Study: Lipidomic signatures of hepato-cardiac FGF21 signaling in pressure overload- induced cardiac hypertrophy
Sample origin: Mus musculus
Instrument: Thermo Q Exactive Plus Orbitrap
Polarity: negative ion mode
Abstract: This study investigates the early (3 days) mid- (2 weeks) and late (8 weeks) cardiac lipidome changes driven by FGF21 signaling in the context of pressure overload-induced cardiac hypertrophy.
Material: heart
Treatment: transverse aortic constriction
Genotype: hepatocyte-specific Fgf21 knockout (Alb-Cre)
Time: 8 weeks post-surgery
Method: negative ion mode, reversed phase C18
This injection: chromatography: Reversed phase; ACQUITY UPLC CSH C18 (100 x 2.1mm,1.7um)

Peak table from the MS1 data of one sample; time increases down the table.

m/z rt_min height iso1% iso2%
330.8577 14.02 1.6e5 - -
445.0321 14.02 5.9e4 - -
661.0321 14.02 5.7e4 - -
746.6138 14.03 1.0e5 - -
230.9882 14.03 8.8e4 - -
178.9768 14.03 6.4e4 - -
207.1132 14.03 5.8e4 - -
850.6346 14.05 3.0e5 55 -
199.8503 14.05 2.8e5 - -
214.0980 14.05 5.8e4 - -
914.6878 14.06 2.1e5 57 -
806.5987 14.07 2.9e5 47 -
682.5922 14.07 1.8e5 - -
1057.7500 14.07 1.3e5 - -
180.9725 14.07 7.8e4 - -
413.0260 14.07 6.5e4 - -
639.0661 14.07 6.0e4 - -
862.7122 14.08 1.7e5 - -
230.9313 14.08 1.1e5 - -
159.9777 14.08 8.3e4 - -
333.0186 14.08 8.2e4 - -
565.0493 14.08 7.2e4 - -
304.8662 14.08 6.6e4 - -
421.0125 14.08 6.1e4 - -
242.8235 14.09 2.6e5 - -
289.0119 14.09 8.1e4 - -
527.0153 14.09 7.1e4 - -
385.0314 14.09 7.0e4 - -
335.8569 14.11 1.3e5 - -
177.9075 14.11 6.2e4 - -
517.0313 14.11 5.7e4 - -
210.8479 14.12 1.6e5 - -
163.8886 14.14 5.9e4 - -
984.7448 14.15 2.3e5 55 -
826.6348 14.15 1.4e5 60 -
890.6992 14.15 7.1e4 - -
513.0194 14.15 5.7e4 - -
206.9720 14.16 1.2e5 - -
277.0109 14.16 5.9e4 - -
694.6375 14.17 1.2e5 - -
235.9306 14.17 7.1e4 - -
221.0242 14.17 6.8e4 - -
160.8877 14.17 6.3e4 - -
668.6212 14.19 3.2e5 58 -
334.8558 14.19 2.1e5 - -
333.8568 14.19 1.9e5 - -
685.6112 14.19 1.1e5 - -
535.0222 14.19 6.0e4 - -
1011.8730 14.21 2.1e5 78 22
1028.8635 14.21 1.4e5 54 -
305.0233 14.21 8.0e4 - -
1126.8525 14.21 7.8e4 - -
177.8880 14.21 7.2e4 - -
509.0446 14.21 5.9e4 - -
706.6366 14.24 1.7e5 53 -
746.6148 14.24 1.0e5 - -
200.8505 14.24 8.7e4 - -
180.8895 14.24 6.2e4 - -
712.6473 14.26 3.2e5 39 -
325.1810 14.26 2.5e5 - -
307.0026 14.26 8.9e4 - -
335.0142 14.26 5.8e4 - -
794.5985 14.27 3.9e5 - -
670.5924 14.27 3.2e5 - -
203.9403 14.27 3.1e5 - -
1036.7740 14.27 1.2e5 76 -
230.9876 14.27 1.0e5 - -
784.6240 14.27 7.6e4 - -
758.6084 14.27 7.3e4 - -
363.0095 14.27 7.1e4 - -
269.0027 14.29 7.7e4 - -
591.0481 14.29 6.7e4 - -
355.0204 14.30 1.4e5 - -
1310.1224 14.30 1.0e5 95 -
247.8989 14.30 9.5e4 - -
222.8738 14.30 9.0e4 - -
212.9103 14.30 8.1e4 - -
410.1629 14.30 6.2e4 - -
401.0428 14.30 6.0e4 - -
637.0510 14.30 5.7e4 - -
219.8749 14.32 3.7e5 - -
197.8514 14.32 3.3e5 - -
192.8555 14.32 3.3e5 - -
637.5900 14.32 2.6e5 35 -
161.9125 14.32 2.4e5 - -
170.8322 14.32 1.9e5 - -
173.8814 14.32 1.8e5 - -
153.8674 14.32 1.6e5 - -
258.9010 14.32 1.6e5 - -
168.8352 14.32 1.4e5 - -
195.8101 14.32 1.3e5 - -
249.8920 14.32 1.3e5 - -
172.8292 14.32 1.2e5 - -
473.2832 14.32 1.2e5 - -
163.8392 14.32 1.1e5 - -
713.6219 14.32 1.1e5 - -
208.8485 14.32 1.1e5 - -
165.8363 14.32 1.1e5 - -
848.6765 14.32 9.8e4 - -
369.0363 14.32 8.2e4 - -
202.8565 14.32 7.8e4 - -
279.0065 14.32 6.9e4 - -
565.0495 14.32 6.9e4 - -
152.9102 14.32 6.8e4 - -
220.8726 14.32 6.7e4 - -
224.8707 14.32 6.3e4 - -
190.0865 14.32 6.3e4 - -
195.8544 14.33 2.6e5 - -
581.5273 14.33 1.5e5 - -
218.8775 14.33 1.4e5 - -
746.6147 14.33 1.4e5 - -
155.8645 14.33 9.7e4 - -
1035.7660 14.33 9.5e4 - -
212.9974 14.33 9.3e4 - -
219.8324 14.33 9.2e4 - -
197.9057 14.33 9.2e4 - -
497.0248 14.33 8.9e4 - -
371.0153 14.33 8.8e4 - -
874.6925 14.33 8.3e4 - -
601.0313 14.33 7.9e4 - -
191.0818 14.33 7.0e4 - -
295.0015 14.33 6.6e4 - -
633.0378 14.33 6.4e4 - -
449.0070 14.33 6.0e4 - -
535.0218 14.33 5.9e4 - -
254.0059 14.33 5.9e4 - -
303.0075 14.33 5.8e4 - -
1054.7868 14.34 2.8e5 65 25
569.0244 14.34 6.4e4 - -
178.8874 14.38 1.4e5 - -
230.9884 14.38 8.6e4 - -
413.0261 14.38 6.7e4 - -
197.8072 14.39 1.7e5 - -
199.8043 14.39 8.2e4 - -
240.8252 14.41 3.4e5 - -
467.0342 14.41 6.1e4 - -
887.7240 14.44 1.4e5 47 -
890.6875 14.44 8.6e4 53 -
779.5997 14.45 2.4e5 51 -
1004.7706 14.45 1.7e5 76 -
385.0115 14.45 5.8e4 - -
385.0312 14.45 5.7e4 - -
682.6370 14.47 1.2e5 - -
332.8561 14.48 1.1e5 - -
184.8888 14.49 3.3e5 - -
336.8564 14.49 3.0e5 - -
199.8503 14.49 2.7e5 - -
245.8244 14.49 2.3e5 - -
248.8258 14.49 2.1e5 - -
234.9293 14.49 1.3e5 - -
916.7032 14.49 8.8e4 61 -
247.8238 14.49 6.7e4 - -
174.8870 14.49 6.2e4 - -
166.8901 14.49 5.9e4 - -
192.8896 14.50 2.4e5 - -
187.0967 14.50 5.9e4 - -
233.9304 14.52 1.1e5 - -
746.6142 14.52 9.2e4 - -
245.0042 14.52 6.2e4 - -
828.6503 14.53 2.5e5 52 -
208.8484 14.53 1.1e5 - -
332.9985 14.53 6.5e4 - -
206.9418 14.55 3.0e5 - -
230.9883 14.55 7.7e4 - -
823.5118 14.55 7.2e4 - -
417.0176 14.55 7.2e4 - -
200.9393 14.56 3.1e5 - -
1012.7755 14.56 2.8e5 58 26
353.0050 14.56 6.3e4 - -
177.8880 14.56 5.7e4 - -
161.8845 14.57 3.6e5 - -
267.0065 14.57 7.0e4 - -
164.8944 14.59 3.5e5 - -
1038.7919 14.59 7.2e4 57 -
1493.9505 14.60 3.7e5 88 42
276.9917 14.60 6.6e4 - -
839.6207 14.63 6.4e4 - -
771.4802 14.65 1.6e5 105 -
429.0373 14.65 5.8e4 - -
230.9879 14.66 6.3e4 - -
491.0343 14.68 5.7e4 - -
637.5903 14.69 7.0e4 - -
610.5617 14.69 6.9e4 - -
205.0976 14.69 6.4e4 - -
230.9878 14.69 6.1e4 - -
597.0561 14.70 5.8e4 - -
201.8792 14.72 3.6e5 - -
794.6229 14.72 3.5e5 62 -
171.8843 14.72 3.5e5 - -
696.6521 14.72 3.5e5 48 -
1056.8022 14.72 3.5e5 94 32
204.8782 14.72 3.4e5 - -
214.8459 14.72 3.3e5 - -
178.8555 14.72 3.2e5 - -
184.8577 14.72 2.8e5 - -
181.8562 14.72 2.7e5 - -
192.8554 14.72 2.6e5 - -
212.8452 14.72 2.4e5 - -
209.8799 14.72 2.4e5 - -
170.8322 14.72 2.4e5 - -
